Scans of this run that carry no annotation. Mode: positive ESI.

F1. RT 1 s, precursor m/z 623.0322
289.924; 5 | 331.941; 7 | 351.947; 6 | 393.960; 16 | 413.966; 12 | 415.961; 9 | 455.981; 16 | 457.978; 5 | 475.987; 15 | 477.983; 31 | 540.003; 81 | 541.005; 9 | 558.015; 30 | 623.032; 100

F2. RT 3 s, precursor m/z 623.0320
289.924; 5 | 331.938; 8 | 351.945; 6 | 353.941; 5 | 393.960; 15 | 413.967; 9 | 415.964; 11 | 455.981; 13 | 457.975; 6 | 475.987; 18 | 477.983; 30 | 540.003; 81 | 541.005; 10 | 558.015; 30 | 559.015; 4 | 623.032; 100

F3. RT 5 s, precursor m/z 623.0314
289.924; 4 | 331.939; 7 | 351.946; 5 | 393.961; 14 | 413.967; 8 | 415.964; 9 | 455.982; 11 | 457.977; 4 | 475.987; 14 | 477.984; 29 | 540.003; 72 | 541.009; 8 | 558.013; 25 | 623.032; 100

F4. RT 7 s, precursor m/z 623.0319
289.927; 4 | 331.938; 8 | 351.947; 5 | 353.942; 5 | 393.960; 13 | 413.968; 10 | 415.963; 11 | 455.981; 14 | 457.976; 4 | 475.989; 18 | 477.983; 28 | 540.004; 76 | 541.005; 9 | 558.014; 26 | 623.032; 100

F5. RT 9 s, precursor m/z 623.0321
289.926; 5 | 331.939; 9 | 351.946; 5 | 353.941; 4 | 393.959; 15 | 413.967; 9 | 415.962; 9 | 455.981; 12 | 457.978; 4 | 475.987; 19 | 477.984; 31 | 540.003; 76 | 541.006; 9 | 558.014; 28 | 623.032; 100

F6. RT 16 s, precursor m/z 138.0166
64.981; 3 | 67.000; 3 | 77.982; 12 | 78.989; 6 | 84.031; 3 | 92.001; 29 | 93.009; 16 | 94.017; 31 | 94.962; 6 | 96.000; 2 | 103.968; 3 | 107.027; 2 | 108.032; 2 | 109.991; 3 | 110.016; 15 | 118.993; 2 | 120.005; 3 | 125.006; 4 | 136.002; 3 | 138.017; 100

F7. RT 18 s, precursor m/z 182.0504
91.006; 100 | 92.009; 6 | 95.002; 43 | 96.005; 3 | 104.999; 3 | 107.004; 20 | 109.020; 5 | 118.023; 6 | 119.007; 60 | 120.011; 6 | 123.003; 43 | 124.007; 3 | 136.037; 62 | 137.040; 6 | 147.007; 7

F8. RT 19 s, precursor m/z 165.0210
70.011; 5 | 76.987; 6 | 86.011; 6 | 91.005; 22 | 94.016; 5 | 95.001; 46 | 98.958; 5 | 100.962; 6 | 104.999; 16 | 107.028; 19 | 107.971; 9 | 107.998; 6 | 119.008; 10 | 120.038; 15 | 121.047; 11 | 122.018; 13 | 122.056; 7 | 123.003; 28 | 123.026; 20 | 138.052; 8 | 148.037; 5 | 149.011; 8 | 151.027; 100 | 152.955; 6

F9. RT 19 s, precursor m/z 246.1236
69.014; 4 | 70.010; 21 | 72.026; 48 | 78.915; 4 | 83.994; 100 | 84.031; 34 | 86.047; 61 | 102.009; 28 | 112.006; 7 | 112.046; 4 | 115.044; 7 | 116.027; 5 | 118.043; 16 | 119.968; 6 | 129.063; 7 | 130.048; 11 | 133.022; 9 | 138.054; 11 | 147.074; 4 | 148.024; 4 | 155.081; 5 | 156.067; 4 | 158.060; 7 | 175.086; 11 | 183.082; 57 | 184.088; 8 | 186.894; 4 | 229.102; 5

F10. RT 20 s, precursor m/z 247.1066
70.011; 8 | 72.027; 33 | 83.994; 100 | 84.030; 10 | 84.978; 4 | 84.997; 4 | 86.047; 26 | 102.010; 28 | 110.027; 5 | 118.044; 23 | 129.062; 12 | 130.046; 4 | 133.023; 4 | 138.054; 13 | 147.076; 4 | 158.060; 3 | 183.082; 41 | 184.079; 5 | 229.097; 3

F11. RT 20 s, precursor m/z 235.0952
70.011; 10 | 82.001; 6 | 83.010; 6 | 83.994; 5 | 84.031; 17 | 86.047; 11 | 92.997; 4 | 98.929; 28 | 110.027; 100 | 111.030; 5 | 116.943; 12 | 120.997; 4 | 128.009; 6 | 129.063; 14 | 130.009; 4 | 132.919; 8 | 134.957; 7 | 138.029; 4 | 146.023; 27 | 148.936; 6 | 150.933; 14 | 152.972; 4 | 154.038; 6 | 162.068; 13 | 194.972; 5 | 207.098; 5 | 217.083; 6 | 235.095; 47

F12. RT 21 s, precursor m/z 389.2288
70.011; 9 | 83.994; 14 | 84.031; 86 | 86.047; 26 | 102.009; 9 | 112.041; 6 | 129.062; 100 | 130.010; 18 | 130.065; 8 | 132.062; 6 | 147.041; 14 | 148.025; 8 | 148.987; 5 | 152.107; 7 | 155.046; 9 | 179.084; 8 | 185.064; 6 | 187.077; 5 | 197.136; 46 | 198.143; 6 | 207.087; 5 | 214.164; 8 | 215.113; 9 | 224.150; 6 | 241.060; 12 | 242.165; 10 | 261.126; 9 | 389.231; 20

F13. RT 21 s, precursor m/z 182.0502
84.031; 8 | 91.006; 100 | 92.010; 7 | 95.001; 42 | 103.008; 4 | 105.001; 3 | 107.005; 17 | 107.025; 3 | 110.028; 3 | 118.023; 8 | 119.007; 57 | 120.013; 3 | 120.040; 3 | 123.002; 52 | 123.951; 3 | 124.006; 4 | 132.958; 4 | 135.028; 3 | 136.037; 57 | 137.042; 6 | 140.977; 5 | 147.008; 6 | 165.020; 5 | 167.949; 3 | 180.073; 4

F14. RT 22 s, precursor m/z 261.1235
70.010; 8 | 83.994; 28 | 84.030; 51 | 85.033; 6 | 86.046; 100 | 98.929; 62 | 102.009; 14 | 110.026; 10 | 116.944; 35 | 119.005; 8 | 123.001; 11 | 129.061; 14 | 130.010; 46 | 130.047; 9 | 132.061; 10 | 134.958; 18 | 136.036; 41 | 147.007; 7 | 148.025; 16 | 156.991; 7 | 165.021; 13 | 167.949; 8 | 182.051; 6 | 182.976; 20 | 185.062; 8 | 185.964; 18 | 197.062; 7 | 200.989; 26

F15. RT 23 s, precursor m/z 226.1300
70.011; 33 | 71.015; 4 | 72.026; 5 | 82.015; 6 | 83.993; 10 | 84.030; 36 | 98.013; 8 | 99.045; 6 | 102.010; 5 | 110.027; 31 | 125.030; 100 | 126.032; 4 | 127.045; 11 | 134.021; 4 | 135.053; 5 | 136.075; 5 | 141.064; 7 | 151.055; 5 | 153.030; 11 | 154.038; 73 | 155.046; 6 | 156.045; 6 | 181.103; 15 | 183.118; 6 | 209.101; 96 | 210.105; 9 | 211.117; 9 | 226.131; 6

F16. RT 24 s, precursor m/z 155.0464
63.942; 10 | 70.011; 52 | 70.903; 6 | 71.008; 3 | 72.884; 24 | 78.970; 84 | 82.014; 40 | 83.019; 4 | 84.031; 4 | 84.990; 8 | 90.899; 22 | 94.961; 6 | 98.013; 8 | 99.045; 4 | 100.897; 13 | 108.913; 7 | 108.979; 3 | 109.008; 4 | 110.024; 3 | 127.047; 21 | 128.051; 4 | 128.921; 3 | 130.924; 4 | 132.919; 13 | 136.036; 3 | 142.915; 6 | 150.933; 18 | 155.047; 100

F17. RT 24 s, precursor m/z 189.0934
69.015; 10 | 70.011; 12 | 72.027; 7 | 84.030; 37 | 86.012; 5 | 86.046; 100 | 87.051; 9 | 98.015; 8 | 98.929; 8 | 100.028; 6 | 112.044; 6 | 160.077; 6 | 166.087; 7 | 175.089; 6

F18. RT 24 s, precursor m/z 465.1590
72.027; 9 | 83.995; 9 | 102.009; 15 | 104.007; 17 | 127.046; 100 | 128.048; 7 | 129.025; 9 | 129.062; 12 | 134.005; 36 | 147.039; 8 | 148.024; 29 | 171.044; 21 | 173.023; 7 | 175.058; 76 | 176.060; 8 | 187.078; 24 | 188.045; 11 | 189.057; 30 | 199.080; 11 | 201.097; 8 | 203.057; 12 | 217.057; 38 | 227.042; 12 | 233.069; 11 | 245.055; 69 | 246.057; 12 | 247.105; 15 | 261.072; 8

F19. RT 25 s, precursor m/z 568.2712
70.011; 11 | 127.046; 100 | 128.049; 7 | 129.061; 9 | 130.009; 4 | 147.040; 16 | 155.047; 87 | 156.049; 11 | 171.045; 6 | 187.077; 8 | 211.081; 6 | 227.079; 7 | 244.106; 98 | 245.109; 12 | 250.097; 14 | 268.109; 20 | 301.133; 12 | 325.134; 7 | 397.161; 5 | 414.189; 70 | 415.192; 12 | 422.198; 8 | 511.247; 31 | 512.250; 13 | 550.255; 8 | 551.255; 5 | 565.219; 7 | 568.271; 71

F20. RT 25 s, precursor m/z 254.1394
70.011; 3 | 98.013; 10 | 98.928; 4 | 125.030; 21 | 167.085; 28 | 194.100; 5 | 195.084; 100 | 196.087; 8 | 254.140; 8

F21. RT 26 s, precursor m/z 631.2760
129.062; 5 | 166.020; 16 | 199.079; 16 | 209.065; 4 | 222.098; 3 | 240.112; 6 | 263.085; 100 | 264.088; 13 | 265.083; 4 | 351.153; 5 | 369.165; 6 | 374.125; 5 | 466.224; 3 | 567.277; 4 | 631.277; 41

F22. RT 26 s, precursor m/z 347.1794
83.994; 6 | 84.030; 8 | 86.046; 46 | 87.006; 6 | 120.024; 10 | 129.062; 10 | 130.010; 27 | 136.001; 8 | 136.023; 100 | 137.024; 8 | 141.064; 10 | 143.080; 6 | 153.030; 6 | 154.016; 16 | 157.027; 14 | 173.097; 6 | 175.039; 16 | 175.084; 6 | 183.082; 19 | 192.932; 5 | 199.043; 9 | 200.027; 19 | 210.945; 6 | 211.083; 5 | 216.071; 24 | 217.055; 34 | 234.085; 11 | 268.083; 7

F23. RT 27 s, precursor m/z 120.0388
64.982; 4 | 76.986; 19 | 80.983; 4 | 91.005; 69 | 92.012; 4 | 93.021; 6 | 95.001; 18 | 102.000; 17 | 103.008; 100 | 104.013; 13 | 104.999; 36 | 107.028; 4 | 118.024; 8 | 120.037; 11

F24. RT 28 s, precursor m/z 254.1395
70.011; 3 | 98.013; 10 | 98.928; 6 | 110.028; 4 | 116.943; 3 | 125.030; 18 | 150.933; 3 | 167.084; 24 | 169.100; 5 | 194.100; 5 | 195.084; 100 | 196.087; 9 | 197.100; 7 | 254.140; 10

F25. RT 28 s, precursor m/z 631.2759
129.063; 7 | 166.020; 19 | 166.054; 3 | 199.079; 18 | 209.065; 4 | 222.099; 3 | 240.111; 8 | 245.073; 3 | 263.085; 100 | 264.089; 11 | 265.082; 7 | 351.155; 6 | 369.165; 8 | 374.127; 5 | 567.273; 4 | 631.277; 43

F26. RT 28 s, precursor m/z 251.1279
82.002; 3 | 83.010; 3 | 84.030; 6 | 86.047; 5 | 92.997; 5 | 95.013; 3 | 98.012; 8 | 98.929; 4 | 110.027; 61 | 116.944; 4 | 120.039; 13 | 125.030; 21 | 132.920; 6 | 148.934; 4 | 150.932; 7 | 154.040; 4 | 166.948; 4 | 167.084; 25 | 178.102; 19 | 194.099; 8 | 195.084; 100 | 210.943; 4 | 223.131; 5 | 234.101; 4 | 251.127; 13

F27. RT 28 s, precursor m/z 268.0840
84.031; 11 | 86.047; 6 | 103.009; 3 | 110.027; 10 | 120.039; 10 | 129.062; 16 | 136.023; 100 | 137.025; 4 | 148.935; 4 | 192.931; 4

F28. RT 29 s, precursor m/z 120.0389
76.988; 10 | 91.006; 62 | 92.007; 8 | 102.001; 14 | 103.009; 100 | 104.999; 28 | 106.002; 6 | 118.022; 22 | 120.037; 5

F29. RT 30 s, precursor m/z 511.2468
70.011; 10 | 127.046; 100 | 128.048; 8 | 129.062; 3 | 155.046; 76 | 156.048; 4 | 171.045; 9 | 187.078; 41 | 188.080; 5 | 228.071; 4 | 242.126; 5 | 244.106; 12 | 250.097; 8 | 268.110; 18 | 297.138; 4 | 325.135; 13 | 326.139; 3 | 357.165; 34 | 358.167; 6 | 422.196; 3 | 454.221; 23 | 455.228; 6 | 493.237; 5 | 511.247; 28

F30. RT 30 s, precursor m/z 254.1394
70.011; 7 | 84.031; 4 | 98.014; 11 | 98.929; 20 | 110.027; 9 | 116.944; 10 | 120.039; 3 | 125.030; 19 | 132.920; 8 | 134.958; 4 | 148.937; 4 | 150.933; 11 | 152.071; 3 | 154.038; 4 | 167.084; 20 | 169.100; 4 | 176.958; 4 | 192.932; 4 | 194.099; 4 | 194.971; 5 | 195.084; 100 | 196.088; 8 | 197.099; 10 | 254.138; 7

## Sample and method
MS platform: impact HD
Time: 48 h
Medium: diluted BHI
Run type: medium control
Extract: 50% methanol-water
Setting: anaerobic
Treatment: coffee extract
Data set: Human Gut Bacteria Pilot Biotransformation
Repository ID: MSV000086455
